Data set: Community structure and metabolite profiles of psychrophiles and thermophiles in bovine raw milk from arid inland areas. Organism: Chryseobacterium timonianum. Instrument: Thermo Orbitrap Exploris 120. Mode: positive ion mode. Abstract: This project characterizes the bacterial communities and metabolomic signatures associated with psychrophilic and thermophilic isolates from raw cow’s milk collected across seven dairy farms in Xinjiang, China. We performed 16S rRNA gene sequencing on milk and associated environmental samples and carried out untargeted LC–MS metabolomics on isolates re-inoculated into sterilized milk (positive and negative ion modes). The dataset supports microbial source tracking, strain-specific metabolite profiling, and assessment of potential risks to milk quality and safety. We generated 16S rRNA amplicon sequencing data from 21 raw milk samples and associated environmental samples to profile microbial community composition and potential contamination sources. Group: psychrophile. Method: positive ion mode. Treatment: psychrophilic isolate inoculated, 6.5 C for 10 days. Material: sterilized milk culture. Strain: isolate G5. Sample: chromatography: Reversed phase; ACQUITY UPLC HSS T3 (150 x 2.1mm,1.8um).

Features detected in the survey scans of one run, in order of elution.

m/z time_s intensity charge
355.2463 425 3.3e5 -
571.4279 425 2.7e5 -
254.2483 425 2.7e5 -
849.2021 425 2.4e5 -
104.1071 425 2.2e5 -
690.1963 425 1.8e5 -
427.3050 425 1.4e5 -
340.2850 425 3.3e5 -
782.9561 425 3.2e5 -
780.7731 425 2.6e5 -
130.5334 425 2.5e5 -
101.7466 425 2.3e5 -
131.9744 425 2.2e5 -
576.3829 425 2.1e5 -
861.8321 425 1.9e5 -
346.7496 425 1.9e5 -
388.3582 425 2.9e5 -
575.3777 425 2.8e5 -
953.5407 425 2.3e5 -
885.7357 425 2.0e5 -
715.5108 425 1.8e5 -
720.4661 425 1.7e5 -
391.2848 425 1.6e5 -
840.8055 425 1.5e5 -
846.8174 426 3.1e5 -
111.5220 426 2.9e5 -
113.0168 426 2.3e5 -
816.3895 426 2.1e5 -
381.3520 426 1.5e5 -
213.1138 426 1.3e5 -
777.5725 426 2.9e5 -
139.9881 426 2.7e5 -
287.2222 426 1.6e5 -
444.3020 426 2.9e5 -
864.8088 426 3.2e5 -
847.6162 426 3.1e5 -
361.3303 426 2.5e5 -
783.0714 426 2.2e5 -
615.4905 426 1.8e5 -
658.5115 426 1.7e5 -
527.3996 427 2.2e5 -
158.1542 427 1.9e5 -
778.1568 427 2.2e5 -
797.3315 427 2.1e5 -
421.7334 427 1.9e5 -
763.2195 427 1.8e5 -
550.4185 427 1.7e5 -
406.3300 427 1.6e5 -
971.2079 427 3.7e5 1
853.7992 427 3.4e5 -
798.5697 427 3.3e5 -
971.4580 427 2.5e5 -
621.7114 427 2.3e5 -
727.4010 427 2.2e5 -
294.2796 427 2.1e5 -
549.4166 427 2.0e5 -
829.1881 427 1.9e5 -
799.8095 427 1.8e5 -
909.6106 427 1.6e5 -
138.9955 427 1.3e5 -
706.0210 428 3.6e5 -
226.9520 428 2.4e5 -
575.4132 428 2.1e5 -
858.8266 428 2.1e5 -
784.3110 428 2.0e5 -
610.1528 428 1.7e5 -
810.6006 428 1.6e5 -
763.3792 428 1.5e5 -
384.7174 428 2.4e5 -
934.5709 428 2.1e5 -
638.2169 428 2.0e5 -
114.0663 428 1.6e5 -
110.0227 428 1.3e5 -
551.8944 428 3.4e5 -
777.1647 428 2.0e5 -
733.5521 428 2.0e5 -
207.0178 428 1.6e5 -
180.9901 428 1.5e5 -
863.4243 428 3.7e5 -
887.4221 428 3.7e5 -
816.7913 428 2.5e5 -
874.5831 428 2.4e5 -
409.4409 428 2.3e5 -
912.5611 428 2.3e5 -
783.9468 428 2.0e5 -
720.4650 428 1.9e5 -
935.5110 428 1.9e5 -
531.3881 428 1.8e5 -
832.2410 428 1.6e5 -
954.5426 428 1.5e5 -
844.6040 429 2.5e5 -
817.5797 429 2.4e5 -
737.5038 429 3.2e5 -
816.3877 429 2.3e5 -
411.3631 429 2.3e5 -
859.4183 429 2.1e5 -
594.6840 429 1.9e5 -
646.5025 429 1.4e5 -
650.4547 429 3.6e5 -
858.6245 429 3.0e5 -
532.4425 429 2.6e5 -
865.0051 429 2.6e5 -
130.5335 429 2.5e5 -
850.0207 429 2.5e5 -
798.3187 429 2.4e5 -
817.3824 429 2.4e5 -
359.2412 429 2.3e5 -
879.7458 429 2.3e5 -
123.0919 429 2.1e5 -
815.5964 429 1.6e5 -
111.5219 430 2.9e5 -
475.3279 430 2.1e5 -
864.4151 430 3.4e5 -
849.2001 430 3.2e5 -
780.7725 430 2.6e5 -
545.3394 430 2.5e5 -
879.5173 430 2.2e5 -
523.6011 430 1.9e5 -
756.4164 430 1.5e5 -
398.3869 430 3.0e5 -
858.8257 430 2.9e5 -
526.4841 430 2.6e5 -
723.3878 430 2.5e5 -
860.4107 430 2.4e5 -
939.7862 430 2.4e5 -
628.5006 430 2.0e5 -
892.5844 430 1.9e5 -
286.3110 430 1.3e5 -
840.2079 430 2.7e5 -
845.0058 430 1.7e5 -
155.9939 430 1.5e5 -
783.1551 431 2.6e5 -
844.8031 431 2.5e5 -
409.4410 431 2.1e5 -
700.4991 431 1.9e5 -
584.4746 431 3.2e5 -
844.2114 431 2.7e5 -
973.6866 431 2.6e5 -
783.8088 431 2.5e5 -
565.5673 431 2.5e5 -
527.4023 431 2.5e5 -
538.6206 431 2.4e5 -
692.1575 431 1.7e5 -
425.1970 431 1.4e5 -
651.5069 431 3.5e5 -
781.3680 431 2.9e5 -
778.3590 431 2.8e5 -
859.8198 431 2.6e5 -
797.5818 431 2.0e5 -
787.6060 431 1.5e5 -
844.4070 432 3.5e5 -
792.6061 432 1.7e5 -
110.0227 432 1.6e5 -
859.6175 432 3.1e5 -
840.4071 432 2.0e5 -
101.3075 432 1.8e5 -
519.1393 432 1.3e5 -
887.4215 432 3.6e5 -
298.2747 432 3.2e5 -
554.5517 432 3.0e5 -
971.7089 432 2.9e5 -
820.5987 432 2.7e5 -
862.2318 432 2.7e5 -
424.4522 432 2.5e5 -
536.4381 432 2.1e5 -
901.5461 432 1.8e5 -
445.3680 432 1.8e5 -
956.6274 432 1.8e5 -
213.1140 432 1.8e5 -
783.7480 432 1.6e5 -
355.2460 432 1.6e5 -
654.6061 432 1.5e5 -
779.5528 432 2.9e5 -
780.9728 432 2.8e5 -
972.1981 432 2.6e5 1
843.4124 432 2.3e5 -
860.0184 432 2.0e5 -
550.4178 432 1.5e5 -
972.4468 433 3.0e5 -
840.0052 433 2.4e5 -
861.6348 433 1.8e5 -
647.4611 433 1.8e5 -
294.2797 433 2.4e5 -
778.3580 433 2.2e5 -
364.2041 433 2.2e5 -
101.0627 433 1.7e5 -
743.1956 433 1.6e5 -
411.3632 434 2.4e5 -
733.5515 434 2.4e5 -
619.4403 434 2.1e5 -
384.7175 434 2.0e5 -
902.5854 434 1.8e5 -
326.3424 434 1.5e5 -
670.6351 434 1.5e5 -
131.5337 434 2.6e5 -
245.2270 434 2.4e5 -
495.3899 434 1.5e5 -
935.5092 434 1.5e5 -
376.3195 434 3.5e5 -
798.3184 434 3.1e5 -
519.1396 434 2.0e5 -
859.2200 434 2.6e5 -
319.3003 434 1.9e5 -
836.8044 434 1.8e5 -
344.3167 435 3.3e5 -
694.4816 435 2.2e5 -
844.8050 435 2.1e5 -
723.4925 435 1.7e5 -
915.7739 435 1.3e5 -
840.2074 435 2.6e5 -
123.0919 435 1.9e5 -
692.1584 435 1.8e5 -
369.3545 435 1.6e5 -
130.5335 435 1.5e5 -
864.4137 435 3.7e5 -
451.3635 435 2.4e5 -
113.0169 435 1.8e5 -
236.2014 435 1.5e5 -
816.9909 436 2.4e5 -
167.0558 436 3.6e5 -
251.0472 436 2.8e5 -
299.0622 436 2.5e5 -
149.0451 436 2.4e5 -
782.1646 436 2.1e5 -
777.5696 436 2.0e5 -
336.3134 436 1.9e5 -
717.5229 436 1.6e5 -
972.9481 436 3.1e5 -
239.1494 436 2.2e5 -
304.2852 436 1.9e5 -
783.8084 436 1.8e5 -
840.4067 436 3.6e5 -
102.1279 436 2.4e5 -
615.4904 436 2.2e5 -
912.5612 436 2.0e5 -
350.3424 436 1.9e5 -
394.3537 436 1.8e5 -
343.2117 437 3.4e5 -
794.5644 437 2.2e5 -
145.9857 437 2.1e5 -
971.7109 437 2.1e5 -
700.6468 437 2.1e5 -
405.2642 437 2.0e5 -
710.6697 437 2.0e5 -
782.9555 437 1.9e5 -
381.3408 437 1.8e5 -
816.7904 437 3.0e5 -
783.9468 437 2.5e5 -
777.7658 437 1.6e5 -
307.2127 437 2.0e5 -
859.4195 437 1.8e5 -
608.2884 437 1.7e5 -
847.6140 438 3.8e5 -
319.2125 438 3.0e5 -
844.6058 438 2.9e5 -
200.9728 438 2.4e5 -
226.1807 438 2.2e5 -
565.5675 438 2.1e5 -
406.3301 438 1.9e5 -
356.0712 438 1.6e5 -
780.9725 438 2.6e5 -
779.5540 438 2.5e5 -
131.5337 438 2.5e5 -
939.7856 438 2.3e5 -
836.8024 438 2.2e5 -
783.7471 438 2.1e5 -
760.5833 438 2.1e5 -
700.5004 438 1.5e5 -
780.7716 438 2.2e5 -
862.2313 438 3.7e5 -
828.9889 438 1.8e5 -
213.1140 438 1.8e5 -
747.6041 438 1.2e5 -
103.9558 439 2.9e5 -
844.0143 439 2.8e5 -
864.6152 439 2.6e5 -
879.5180 439 2.6e5 -
817.3837 439 2.5e5 -
230.1404 439 2.4e5 -
558.4481 439 2.3e5 -
411.3635 439 2.0e5 -
101.0627 439 1.6e5 -
840.0085 439 2.6e5 -
606.6558 439 2.2e5 -
111.5220 439 1.9e5 -
680.6208 439 1.8e5 -
186.9814 439 1.6e5 -
101.7467 439 3.5e5 -
595.1581 439 3.2e5 -
862.6260 439 3.2e5 -
427.3216 439 3.2e5 -
836.6006 439 2.1e5 -
495.3901 439 1.8e5 -
610.2181 439 1.7e5 -
856.2098 440 3.3e5 -
401.2192 440 3.1e5 -
859.2166 440 2.8e5 -
741.1960 440 2.8e5 -
694.4509 440 2.5e5 -
850.0210 440 2.4e5 -
879.7459 440 2.4e5 -
670.6353 440 2.0e5 -
763.2209 440 2.0e5 -
451.3638 440 3.0e5 -
608.2889 440 1.8e5 -
382.4416 440 3.6e5 -
858.8284 440 3.4e5 -
778.3599 440 2.3e5 -
784.0597 440 3.6e5 -
971.2086 440 3.5e5 -
971.4585 440 3.2e5 -
858.4257 440 3.2e5 -
407.3366 440 3.2e5 -
145.9858 440 2.8e5 -
452.4838 440 2.5e5 -
892.5822 440 2.1e5 -
901.5454 440 2.0e5 -
570.5099 440 1.9e5 -
440.4472 440 1.8e5 -
550.4181 440 1.8e5 -
381.3410 441 3.2e5 -
860.0195 441 3.0e5 -
909.6112 441 1.7e5 -
865.6039 441 2.4e5 -
959.6886 441 2.7e5 -
275.2585 441 2.2e5 -
425.4365 441 2.0e5 -
616.1421 441 1.7e5 -
700.4998 441 1.5e5 -
840.4075 442 2.8e5 -
297.2410 442 2.7e5 -
139.9882 442 2.4e5 -
605.5189 442 2.1e5 -
399.4205 442 3.6e5 -
865.2068 442 3.6e5 -
408.3692 442 3.4e5 -
364.3431 442 3.3e5 -
301.2937 442 2.5e5 -
452.3953 442 2.5e5 -
397.2514 442 1.6e5 -
844.6042 442 3.3e5 -
783.7464 442 3.2e5 -
497.3892 442 2.7e5 -
798.5701 442 2.6e5 -
118.5278 442 2.6e5 -
828.1988 442 2.4e5 -
672.4666 442 2.3e5 -
615.1811 442 2.0e5 -
753.4235 442 1.4e5 -
782.5584 443 3.3e5 -
879.5176 443 2.9e5 -
104.1071 443 2.6e5 -
971.7096 443 3.4e5 -
912.5609 443 2.6e5 -
685.6538 443 2.2e5 -
828.9901 443 2.2e5 -
681.4457 443 1.7e5 -
759.5739 443 1.6e5 -
855.8173 443 3.0e5 -
691.3688 443 2.1e5 -
836.0115 443 2.1e5 -
832.2420 444 2.7e5 1
971.9583 444 3.2e5 -
722.5240 444 2.8e5 -
375.3071 444 2.7e5 -
501.3768 444 2.7e5 -
453.3627 444 2.3e5 -
797.0805 444 1.9e5 -
687.5024 444 3.6e5 -
456.8227 444 2.9e5 -
731.4920 444 2.7e5 -
968.6901 444 2.7e5 -
677.4447 444 2.5e5 -
839.8091 444 2.0e5 -
158.1541 444 1.9e5 -
519.1396 444 1.9e5 -
665.5194 444 1.9e5 -
738.6241 444 1.8e5 -
129.0660 444 1.6e5 -
311.3147 444 2.2e5 -
855.4228 444 2.0e5 -
545.4033 444 2.0e5 -
783.3526 444 1.6e5 -
101.3075 444 1.6e5 -
700.3154 445 3.3e5 -
858.6309 445 3.3e5 -
387.1435 445 3.0e5 -
860.8116 445 3.0e5 -
696.3441 445 2.9e5 -
843.8135 445 2.9e5 -
784.0607 445 2.7e5 -
967.2015 445 2.6e5 -
425.4919 445 2.2e5 -
961.5878 445 2.1e5 -
131.5337 445 1.9e5 -
760.5835 446 1.5e5 -
974.1859 446 2.4e5 -
649.4505 446 2.2e5 -
213.1140 446 2.1e5 -
858.4262 446 2.8e5 -
980.2812 446 1.9e5 -
680.6207 446 1.8e5 -
635.1307 447 2.4e5 -
888.4266 447 2.1e5 -
557.4464 447 1.7e5 -
795.5478 447 2.5e5 -
692.1581 447 2.4e5 -
368.4257 447 1.5e5 -
943.6775 448 2.4e5 -
844.2107 448 3.1e5 -
103.0755 448 2.2e5 -
676.4980 448 1.5e5 -
